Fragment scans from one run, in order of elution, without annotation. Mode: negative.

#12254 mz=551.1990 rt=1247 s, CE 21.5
> 68.9893 26;
> 68.9937 37;
> 112.9843 100;
> 168.9685 2;
> 330.3471 2

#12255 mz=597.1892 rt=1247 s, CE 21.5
> 100.9324 15;
> 112.9845 17;
> 115.9193 39;
> 158.9745 100;
> 304.8207 4;
> 484.0126 4

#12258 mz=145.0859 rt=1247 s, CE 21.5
> 83.0487 5;
> 99.0800 2;
> 99.9240 5;
> 100.9322 48;
> 101.0593 5;
> 101.9325 6;
> 115.9194 100;
> 116.9194 11;
> 116.9272 4;
> 145.0855 3

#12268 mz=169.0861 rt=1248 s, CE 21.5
> 71.0487 8;
> 83.0486 4;
> 97.0644 6;
> 125.0594 8;
> 125.0959 100;
> 126.0992 4;
> 169.0857 38

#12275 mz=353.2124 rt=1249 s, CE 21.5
> 51.9065 3;
> 164.1717 2;
> 234.7598 2;
> 322.1186 3;
> 353.2119 100

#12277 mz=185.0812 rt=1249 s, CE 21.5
> 51.0720 4;
> 94.1087 4;
> 97.0646 8;
> 123.0799 6;
> 125.0958 11;
> 127.8888 5;
> 138.8892 5;
> 140.8988 67;
> 141.0912 54;
> 141.9041 4;
> 156.8938 100;
> 185.0810 49

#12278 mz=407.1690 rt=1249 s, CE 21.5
> 68.9941 7;
> 105.1302 5;
> 112.9843 100;
> 133.1352 5;
> 247.0078 6;
> 254.1661 6

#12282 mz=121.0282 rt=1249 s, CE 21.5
> 74.9464 2;
> 94.0286 4;
> 121.0282 100

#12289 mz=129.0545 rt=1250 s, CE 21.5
> 83.0489 20;
> 85.0284 100;
> 99.9243 63;
> 101.0232 24;
> 129.0550 30

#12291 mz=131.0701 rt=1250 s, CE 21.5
> 71.0769 33;
> 85.0645 19;
> 87.0436 39;
> 99.9244 44;
> 113.9249 100;
> 131.0701 43

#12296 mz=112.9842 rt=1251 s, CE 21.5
> 68.9943 100;
> 112.9842 9

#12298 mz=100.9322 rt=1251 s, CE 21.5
> 69.9995 3;
> 70.0038 1;
> 100.9322 100

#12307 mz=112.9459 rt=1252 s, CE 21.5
> 68.9943 100

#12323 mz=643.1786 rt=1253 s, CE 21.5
> 100.9324 14;
> 115.9194 55;
> 158.9745 100;
> 211.9489 5;
> 221.1709 4;
> 379.6660 5;
> 454.1487 5;
> 454.3494 5;
> 471.0270 5;
> 476.7211 5

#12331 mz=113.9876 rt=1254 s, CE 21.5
> 57.0329 2;
> 59.0487 4;
> 68.9943 100;
> 69.9976 80;
> 97.9298 5;
> 113.9875 17

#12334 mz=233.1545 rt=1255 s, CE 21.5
> 70.9212 6;
> 70.9245 1;
> 83.0487 2;
> 148.8949 1;
> 159.0655 2;
> 176.8590 1;
> 188.9417 4;
> 193.8859 1;
> 233.1540 100

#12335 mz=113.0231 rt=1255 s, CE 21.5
> 68.9943 100

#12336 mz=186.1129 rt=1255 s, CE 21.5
> 75.9658 2;
> 95.0270 2;
> 97.9553 2;
> 125.0959 57;
> 127.9735 2;
> 133.1410 2;
> 139.8887 3;
> 139.9962 2;
> 141.9037 3;
> 142.0943 2;
> 142.8975 11;
> 158.8924 14;
> 169.0863 3;
> 186.1128 100

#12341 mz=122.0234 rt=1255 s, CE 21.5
> 71.0777 31;
> 94.0283 41;
> 122.0233 100

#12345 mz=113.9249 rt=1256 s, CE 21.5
> 57.0329 4;
> 59.0485 4;
> 68.9943 100;
> 69.9976 82;
> 97.9299 5;
> 113.9249 46

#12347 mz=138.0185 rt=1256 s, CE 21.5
> 51.0413 2;
> 51.2149 2;
> 53.7528 3;
> 55.3919 2;
> 57.5642 3;
> 61.7163 2;
> 65.1932 2;
> 71.1318 14;
> 93.2153 2;
> 108.0203 11;
> 115.4134 3;
> 131.4062 3;
> 138.0186 100

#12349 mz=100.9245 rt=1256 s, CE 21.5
> 86.0212 2;
> 100.9246 100

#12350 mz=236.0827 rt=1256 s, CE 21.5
> 50.0747 7;
> 53.0159 9;
> 91.9297 16;
> 103.9189 24;
> 133.9767 7;
> 135.9933 9;
> 145.9292 9;
> 146.9370 8;
> 174.0090 30;
> 176.0241 78;
> 178.0397 100;
> 181.1452 8;
> 190.9279 13;
> 204.9405 9;
> 236.0839 22

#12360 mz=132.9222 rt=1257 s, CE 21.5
> 69.0468 22;
> 100.9322 5;
> 115.9194 100;
> 116.9194 3;
> 132.9223 18

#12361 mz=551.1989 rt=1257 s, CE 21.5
> 68.9942 11;
> 112.9842 100

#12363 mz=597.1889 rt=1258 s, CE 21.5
> 100.9323 16;
> 112.9843 12;
> 115.9194 48;
> 152.9695 2;
> 158.9745 100;
> 192.7717 3;
> 256.8825 2;
> 372.6513 2;
> 513.8303 2

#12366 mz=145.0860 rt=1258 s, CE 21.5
> 83.0488 11;
> 99.0802 5;
> 99.9243 6;
> 100.9322 39;
> 101.0595 12;
> 101.9325 5;
> 115.9194 100;
> 116.9196 10;
> 116.9275 5;
> 145.0856 9

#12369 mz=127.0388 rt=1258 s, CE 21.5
> 53.6921 17;
> 57.8450 15;
> 70.8124 100;
> 83.0488 41;
> 97.1512 15;
> 127.0390 39

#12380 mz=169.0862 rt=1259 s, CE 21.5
> 71.0487 12;
> 83.0491 4;
> 97.0645 4;
> 99.9757 3;
> 125.0594 4;
> 125.0959 100;
> 141.9008 3;
> 169.0859 40

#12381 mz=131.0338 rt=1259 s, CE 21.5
> 70.0601 100;
> 85.0644 21;
> 87.0438 59;
> 99.9243 29;
> 113.9249 68;
> 131.0337 34

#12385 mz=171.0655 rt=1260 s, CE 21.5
> 59.0122 9;
> 71.0245 23;
> 71.0286 14;
> 73.8905 7;
> 83.0486 14;
> 109.0645 11;
> 127.0752 100;
> 127.1118 20;
> 171.0650 49

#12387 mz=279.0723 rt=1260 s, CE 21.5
> 90.0546 25;
> 99.0072 56;
> 129.0180 100;
> 144.1456 25;
> 224.7962 23

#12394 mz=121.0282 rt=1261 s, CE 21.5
> 64.8802 2;
> 65.2866 2;
> 69.4222 11;
> 69.4265 24;
> 83.4479 2;
> 94.0280 4;
> 97.2645 2;
> 111.5882 2;
> 121.0282 100

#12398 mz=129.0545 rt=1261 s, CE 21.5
> 57.0583 26;
> 84.9837 35;
> 85.0280 100;
> 99.9244 50;
> 101.0231 30;
> 129.0545 58

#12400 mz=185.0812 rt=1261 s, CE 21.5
> 119.0896 7;
> 123.0806 9;
> 125.0960 18;
> 138.8901 8;
> 140.8988 70;
> 141.0550 6;
> 141.0909 68;
> 141.9036 6;
> 143.0103 6;
> 156.8939 100;
> 185.0811 66

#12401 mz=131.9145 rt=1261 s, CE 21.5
> 70.6179 14;
> 99.9243 8;
> 100.9321 7;
> 115.9194 100

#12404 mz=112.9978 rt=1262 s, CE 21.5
> 68.9942 100

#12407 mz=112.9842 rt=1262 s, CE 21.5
> 68.9943 100;
> 112.9843 9

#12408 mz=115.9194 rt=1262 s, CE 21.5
> 99.9244 11;
> 115.9194 100

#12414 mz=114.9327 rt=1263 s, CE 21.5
> 68.9943 43;
> 97.9300 11;
> 99.9243 64;
> 114.9327 100

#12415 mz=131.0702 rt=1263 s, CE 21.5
> 83.9047 8;
> 85.0645 21;
> 87.0436 66;
> 99.9244 45;
> 113.9249 100;
> 131.0701 38

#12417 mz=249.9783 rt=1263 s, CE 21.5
> 71.0745 100;
> 71.0785 78;
> 85.8949 38;
> 103.9186 96

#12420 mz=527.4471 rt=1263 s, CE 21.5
> 61.0040 1;
> 94.1311 1;
> 160.1147 1;
> 332.0335 1;
> 340.8213 1;
> 527.4473 100

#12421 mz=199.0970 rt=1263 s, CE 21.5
> 80.9321 11;
> 95.9259 10;
> 96.9249 26;
> 100.9538 10;
> 113.9557 12;
> 137.0961 16;
> 154.8944 14;
> 155.0952 15;
> 155.1065 78;
> 155.8919 17;
> 156.8941 54;
> 166.8905 42;
> 182.8582 26;
> 199.0967 100

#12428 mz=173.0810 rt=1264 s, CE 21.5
> 59.0122 7;
> 67.9493 3;
> 70.9229 18;
> 70.9261 6;
> 98.1227 3;
> 99.9244 19;
> 100.9321 6;
> 111.0801 55;
> 112.0841 3;
> 115.9194 15;
> 116.9271 13;
> 129.0544 5;
> 129.0909 7;
> 129.8783 18;
> 129.9353 3;
> 145.0860 3;
> 173.0811 100

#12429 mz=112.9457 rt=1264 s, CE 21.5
> 68.9943 100

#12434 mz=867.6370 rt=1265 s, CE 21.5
> 117.9460 90;
> 289.8425 90;
> 308.7683 85;
> 397.8329 89;
> 548.8992 99;
> 552.4998 95;
> 815.4973 100

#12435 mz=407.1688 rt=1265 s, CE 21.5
> 65.0269 5;
> 68.9944 9;
> 69.9811 44;
> 69.9853 11;
> 89.1028 5;
> 105.0945 5;
> 112.9843 100;
> 304.1171 5

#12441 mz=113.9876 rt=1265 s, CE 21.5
> 57.0328 3;
> 59.0486 3;
> 68.9943 100;
> 69.9976 84;
> 71.0756 6;
> 71.0799 4;
> 97.9298 14;
> 113.9878 20

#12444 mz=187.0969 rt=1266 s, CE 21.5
> 70.9180 5;
> 70.9224 4;
> 109.9060 2;
> 115.9190 2;
> 116.9272 2;
> 125.0959 47;
> 126.0991 3;
> 142.8971 14;
> 143.0696 2;
> 143.1070 2;
> 143.8978 16;
> 157.1886 2;
> 158.8920 22;
> 159.8929 26;
> 187.0969 100

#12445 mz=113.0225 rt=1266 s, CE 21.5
> 68.9942 100

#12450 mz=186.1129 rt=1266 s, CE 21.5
> 57.9808 2;
> 68.9485 15;
> 68.9527 53;
> 69.0556 2;
> 69.0597 2;
> 118.0154 2;
> 125.0958 57;
> 139.8884 3;
> 141.9042 3;
> 142.8972 16;
> 158.8920 24;
> 186.1127 100

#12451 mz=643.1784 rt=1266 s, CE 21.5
> 74.0263 3;
> 74.9672 3;
> 80.0907 4;
> 100.9323 15;
> 115.9193 45;
> 135.8562 3;
> 158.9746 100;
> 262.0308 4;
> 302.1663 3;
> 389.3129 3;
> 552.1447 4

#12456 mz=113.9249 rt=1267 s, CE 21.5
> 59.0487 3;
> 68.9942 79;
> 69.9976 72;
> 70.0282 2;
> 97.9299 9;
> 113.9249 100

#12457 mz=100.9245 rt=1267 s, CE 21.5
> 99.9244 35;
> 100.9246 39;
> 100.9322 100;
> 100.9664 1;
> 101.0230 1

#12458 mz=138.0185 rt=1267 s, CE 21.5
> 102.9337 3;
> 108.0202 10;
> 138.0184 100

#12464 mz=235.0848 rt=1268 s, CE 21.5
> 71.0807 74;
> 89.9244 18;
> 90.9321 85;
> 90.9371 17;
> 97.1314 15;
> 102.9321 32;
> 103.9191 21;
> 106.0478 15;
> 106.9272 29;
> 128.9841 20;
> 145.0157 99;
> 146.9589 91;
> 159.8839 21;
> 160.8917 20;
> 202.9391 100;
> 203.9411 19;
> 228.7604 14

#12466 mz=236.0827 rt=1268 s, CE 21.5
> 84.0432 8;
> 91.9302 22;
> 103.9190 21;
> 107.9247 10;
> 109.9397 10;
> 124.9246 8;
> 145.9298 18;
> 146.9376 10;
> 146.9588 10;
> 174.0085 32;
> 176.0246 91;
> 178.0401 100;
> 203.9409 21;
> 204.9399 19;
> 236.0827 27

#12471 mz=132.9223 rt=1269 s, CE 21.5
> 69.0448 6;
> 69.0491 7;
> 100.9321 8;
> 115.9194 100;
> 116.9197 4;
> 132.9222 21

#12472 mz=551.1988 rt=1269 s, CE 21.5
> 68.9892 7;
> 68.9937 26;
> 112.9842 100

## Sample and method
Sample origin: Solanum lycopersicum
Instrument: Thermo Q Exactive Plus Orbitrap
Preparation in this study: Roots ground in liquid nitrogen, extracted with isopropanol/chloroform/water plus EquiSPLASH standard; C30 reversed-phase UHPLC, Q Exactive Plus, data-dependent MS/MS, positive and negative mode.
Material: roots
Extract: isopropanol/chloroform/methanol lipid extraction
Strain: Moneymaker
Method: C30 reversed phase, negative mode
Treatment: hypoxia (48 h waterlogging)
Project: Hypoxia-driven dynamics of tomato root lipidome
